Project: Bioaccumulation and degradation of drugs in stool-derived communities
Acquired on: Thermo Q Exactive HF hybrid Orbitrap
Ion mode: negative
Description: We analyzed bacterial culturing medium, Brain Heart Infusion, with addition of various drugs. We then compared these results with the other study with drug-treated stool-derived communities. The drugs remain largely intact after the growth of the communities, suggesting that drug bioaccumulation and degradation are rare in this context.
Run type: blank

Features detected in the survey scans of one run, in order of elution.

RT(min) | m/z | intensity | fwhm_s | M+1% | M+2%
0.34 | 233.930 | 2.0e5 | 2 | - | -
0.34 | 101.933 | 1.8e5 | 3 | - | -
0.34 | 145.923 | 1.5e5 | 3 | - | -
0.34 | 114.933 | 1.4e5 | 2 | - | -
0.34 | 113.925 | 1.2e5 | 2 | - | -
0.34 | 194.905 | 1.2e5 | 2 | - | -
0.34 | 390.871 | 9.4e4 | 1 | - | -
0.34 | 221.903 | 9.0e4 | 3 | - | -
0.34 | 132.923 | 8.4e4 | 4 | - | -
0.34 | 186.933 | 8.2e4 | 1 | - | -
0.34 | 145.941 | 8.0e4 | 4 | - | -
0.34 | 98.938 | 7.9e4 | 4 | - | -
0.34 | 235.909 | 7.5e4 | 2 | - | -
0.34 | 290.854 | 7.4e4 | 2 | - | -
0.34 | 307.856 | 7.2e4 | 2 | - | -
0.34 | 177.903 | 6.9e4 | 2 | - | -
0.34 | 223.908 | 6.9e4 | 2 | - | -
0.34 | 142.928 | 6.6e4 | 3 | - | -
0.34 | 308.864 | 5.8e4 | 2 | - | -
0.34 | 225.897 | 5.1e4 | 2 | - | -
0.34 | 122.032 | 5.1e4 | 2 | - | -
0.34 | 172.957 | 5.1e4 | 2 | - | -
0.34 | 135.044 | 4.9e4 | 4 | - | -
0.34 | 231.870 | 4.8e4 | 3 | - | -
0.34 | 213.879 | 4.7e4 | 2 | - | -
0.34 | 171.931 | 4.6e4 | 2 | - | -
0.34 | 275.880 | 4.2e4 | 2 | - | -
0.34 | 145.930 | 4.2e4 | 2 | - | -
0.34 | 259.963 | 4.2e4 | 3 | - | -
0.34 | 265.851 | 4.1e4 | 2 | - | -
0.34 | 130.936 | 3.7e4 | 2 | - | -
0.34 | 151.039 | 3.5e4 | 2 | - | -
0.34 | 102.931 | 3.4e4 | 2 | - | -
0.34 | 90.999 | 3.0e4 | 2 | - | -
0.34 | 349.868 | 1.8e5 | 3 | - | -
0.34 | 215.009 | 8.2e4 | 4 | - | -
0.34 | 160.935 | 7.6e4 | 2 | - | -
0.34 | 136.862 | 6.9e4 | 4 | - | -
0.34 | 230.882 | 5.1e4 | 2 | - | -
0.34 | 325.862 | 4.9e4 | 2 | - | -
0.34 | 174.956 | 4.7e4 | 3 | - | -
0.34 | 135.010 | 3.9e4 | 3 | - | -
0.34 | 212.916 | 3.8e4 | 2 | - | -
0.34 | 98.906 | 3.5e4 | 2 | - | -
0.34 | 238.915 | 3.5e4 | 2 | - | -
0.34 | 388.841 | 3.1e4 | 2 | - | -
0.35 | 140.985 | 2.0e5 | 3 | - | -
0.35 | 258.916 | 2.0e5 | 3 | - | -
0.35 | 98.024 | 6.3e4 | 3 | - | -
0.35 | 190.977 | 6.1e4 | 3 | - | -
0.35 | 147.938 | 5.6e4 | 4 | - | -
0.35 | 165.022 | 5.6e4 | 2 | - | -
0.35 | 193.009 | 5.4e4 | 3 | - | -
0.35 | 215.051 | 5.0e4 | 2 | - | -
0.35 | 146.971 | 4.7e4 | 2 | - | -
0.35 | 298.943 | 4.5e4 | 2 | - | -
0.35 | 89.004 | 3.5e4 | 2 | - | -
0.35 | 229.874 | 3.5e4 | 2 | - | -
0.35 | 367.003 | 3.4e4 | 2 | - | -
0.35 | 296.999 | 3.2e4 | 2 | - | -
0.35 | 385.874 | 3.1e4 | 2 | - | -
0.35 | 93.007 | 3.0e4 | 2 | - | -
0.35 | 142.050 | 3.0e4 | 2 | - | -
0.36 | 180.899 | 2.0e5 | 3 | - | -
0.36 | 187.861 | 1.7e5 | 3 | - | -
0.36 | 162.838 | 1.6e5 | 2 | - | -
0.36 | 340.836 | 1.6e5 | 3 | - | -
0.36 | 160.841 | 1.6e5 | 3 | - | -
0.36 | 136.909 | 1.3e5 | 3 | - | -
0.36 | 335.891 | 9.6e4 | 3 | - | -
0.36 | 189.858 | 9.4e4 | 3 | - | -
0.36 | 315.833 | 6.6e4 | 2 | - | -
0.36 | 182.988 | 6.5e4 | 3 | - | -
0.36 | 223.000 | 5.8e4 | 3 | - | -
0.36 | 170.870 | 5.6e4 | 2 | - | -
0.36 | 244.985 | 5.3e4 | 3 | - | -
0.36 | 259.816 | 5.1e4 | 2 | - | -
0.36 | 498.784 | 4.2e4 | 2 | - | -
0.36 | 581.527 | 4.0e4 | 2 | - | -
0.36 | 138.906 | 4.0e4 | 2 | - | -
0.36 | 384.846 | 3.9e4 | 2 | - | -
0.36 | 109.040 | 3.5e4 | 2 | - | -
0.36 | 389.006 | 3.3e4 | 3 | - | -
0.36 | 126.880 | 3.2e4 | 2 | - | -
0.36 | 347.872 | 2.8e4 | 2 | - | -
0.36 | 152.035 | 2.7e4 | 2 | - | -
0.37 | 135.970 | 2.3e5 | 3 | - | -
0.37 | 96.959 | 1.5e5 | 5 | - | -
0.37 | 255.822 | 1.1e5 | 3 | - | -
0.37 | 257.819 | 1.0e5 | 3 | - | -
0.37 | 182.896 | 6.6e4 | 3 | - | -
0.37 | 124.954 | 5.9e4 | 3 | - | -
0.37 | 334.864 | 5.7e4 | 3 | - | -
0.37 | 200.998 | 5.6e4 | 4 | - | -
0.37 | 118.040 | 5.3e4 | 3 | - | -
0.37 | 326.830 | 4.9e4 | 2 | - | -
0.37 | 164.836 | 4.8e4 | 2 | - | -
0.37 | 137.035 | 4.7e4 | 3 | - | -
0.37 | 339.839 | 4.4e4 | 3 | - | -
0.37 | 317.830 | 4.3e4 | 2 | - | -
0.37 | 100.953 | 4.1e4 | 3 | - | -
0.37 | 207.139 | 3.9e4 | 2 | - | -
0.37 | 307.020 | 3.9e4 | 3 | - | -
0.37 | 281.005 | 3.8e4 | 2 | - | -
0.37 | 255.007 | 3.3e4 | 2 | - | -
0.37 | 139.014 | 3.2e4 | 2 | - | -
0.37 | 144.066 | 3.2e4 | 2 | - | -
0.37 | 96.008 | 2.5e4 | 2 | - | -
0.37 | 139.001 | 2.5e4 | 2 | - | -
0.37 | 228.070 | 1.1e5 | 23 | - | -
0.37 | 205.009 | 8.7e4 | 5 | - | -
0.37 | 129.030 | 7.9e4 | 3 | - | -
0.37 | 655.423 | 7.6e4 | 2 | - | -
0.37 | 111.019 | 6.0e4 | 4 | - | -
0.37 | 701.428 | 5.8e4 | 2 | - | -
0.37 | 191.928 | 5.4e4 | 3 | - | -
0.37 | 385.031 | 5.4e4 | 3 | - | -
0.37 | 229.009 | 5.3e4 | 4 | - | -
0.37 | 170.987 | 5.2e4 | 3 | - | -
0.37 | 285.037 | 5.0e4 | 2 | - | -
0.37 | 265.011 | 4.9e4 | 3 | - | -
0.37 | 100.003 | 4.2e4 | 3 | - | -
0.37 | 162.998 | 4.0e4 | 2 | - | -
0.37 | 222.983 | 3.9e4 | 3 | - | -
0.37 | 127.014 | 3.7e4 | 3 | - | -
0.37 | 180.973 | 3.6e4 | 3 | - | -
0.37 | 243.007 | 3.3e4 | 2 | - | -
0.37 | 126.030 | 3.2e4 | 3 | - | -
0.37 | 433.031 | 3.2e4 | 2 | - | -
0.37 | 357.018 | 3.0e4 | 2 | - | -
0.37 | 192.992 | 2.9e4 | 2 | - | -
0.38 | 583.387 | 1.8e5 | 2 | 37 | -
0.38 | 465.432 | 1.2e5 | 2 | - | -
0.38 | 152.996 | 8.5e4 | 4 | - | -
0.38 | 221.004 | 6.0e4 | 3 | - | -
0.38 | 175.002 | 5.3e4 | 3 | - | -
0.38 | 303.008 | 5.3e4 | 4 | - | -
0.38 | 274.996 | 5.1e4 | 3 | - | -
0.38 | 211.000 | 4.9e4 | 3 | - | -
0.38 | 135.006 | 4.9e4 | 3 | - | -
0.38 | 155.012 | 4.8e4 | 3 | - | -
0.38 | 254.990 | 4.5e4 | 3 | - | -
0.38 | 367.040 | 4.4e4 | 3 | - | -
0.38 | 295.021 | 4.3e4 | 3 | - | -
0.38 | 264.992 | 4.0e4 | 3 | - | -
0.39 | 423.385 | 2.4e5 | 2 | - | -
0.39 | 223.134 | 1.6e5 | 2 | - | -
0.39 | 130.992 | 1.6e5 | 30 | - | -
0.39 | 395.353 | 1.1e5 | 1 | - | -
0.39 | 239.060 | 1.0e5 | 2 | - | -
0.39 | 495.370 | 8.1e4 | 1 | - | -
0.39 | 173.002 | 6.7e4 | 3 | - | -
0.39 | 147.941 | 6.0e4 | 4 | - | -
0.39 | 373.011 | 5.5e4 | 4 | - | -
0.39 | 371.015 | 4.8e4 | 4 | - | -
0.39 | 187.018 | 4.5e4 | 4 | - | -
0.39 | 498.229 | 2.2e5 | 2 | - | -
0.39 | 395.317 | 2.2e5 | 1 | - | -
0.39 | 353.306 | 2.1e5 | 1 | - | -
0.39 | 381.301 | 2.1e5 | 1 | - | -
0.39 | 439.380 | 1.9e5 | 2 | - | -
0.39 | 409.332 | 1.8e5 | 2 | - | -
0.39 | 395.244 | 1.5e5 | 3 | - | -
0.39 | 509.422 | 1.3e5 | 1 | - | -
0.39 | 162.982 | 1.3e5 | 81 | - | -
0.39 | 437.364 | 1.2e5 | 1 | - | -
0.39 | 481.427 | 1.0e5 | 1 | - | -
0.39 | 405.018 | 6.5e4 | 3 | - | -
0.39 | 383.015 | 6.2e4 | 3 | - | -
0.39 | 146.906 | 4.9e4 | 3 | - | -
0.40 | 383.227 | 2.2e5 | 1 | - | -
0.40 | 467.374 | 2.2e5 | 2 | - | -
0.40 | 683.263 | 1.8e5 | 2 | - | -
0.40 | 265.148 | 1.5e5 | 3 | - | -
0.40 | 409.296 | 1.4e5 | 1 | - | -
0.40 | 469.354 | 1.2e5 | 2 | - | -
0.40 | 295.228 | 1.0e5 | 2 | - | -
0.40 | 337.239 | 9.4e4 | 1 | - | -
0.41 | 453.395 | 2.3e5 | 2 | - | -
0.41 | 470.198 | 2.3e5 | 2 | - | -
0.41 | 427.307 | 2.1e5 | 2 | - | -
0.41 | 411.312 | 1.8e5 | 2 | - | -
0.41 | 323.014 | 1.4e5 | 15 | - | -
0.41 | 381.265 | 1.2e5 | 2 | - | -
0.41 | 453.359 | 1.1e5 | 2 | - | -
0.41 | 467.339 | 1.1e5 | 2 | - | -
0.41 | 427.344 | 9.4e4 | 2 | - | -
0.41 | 339.218 | 2.3e5 | 1 | - | -
0.41 | 399.275 | 2.3e5 | 2 | - | -
0.41 | 229.072 | 2.3e5 | 2 | - | -
0.41 | 447.224 | 2.3e5 | 2 | - | -
0.41 | 383.244 | 2.2e5 | 2 | - | -
0.41 | 475.219 | 2.0e5 | 2 | - | -
0.41 | 311.150 | 2.0e5 | 2 | - | -
0.41 | 355.213 | 2.0e5 | 2 | - | -
0.41 | 397.260 | 2.0e5 | 1 | - | -
0.41 | 425.292 | 1.9e5 | 2 | - | -
0.41 | 401.218 | 1.9e5 | 2 | - | -
0.41 | 373.223 | 1.9e5 | 2 | - | -
0.41 | 399.203 | 1.9e5 | 2 | - | -
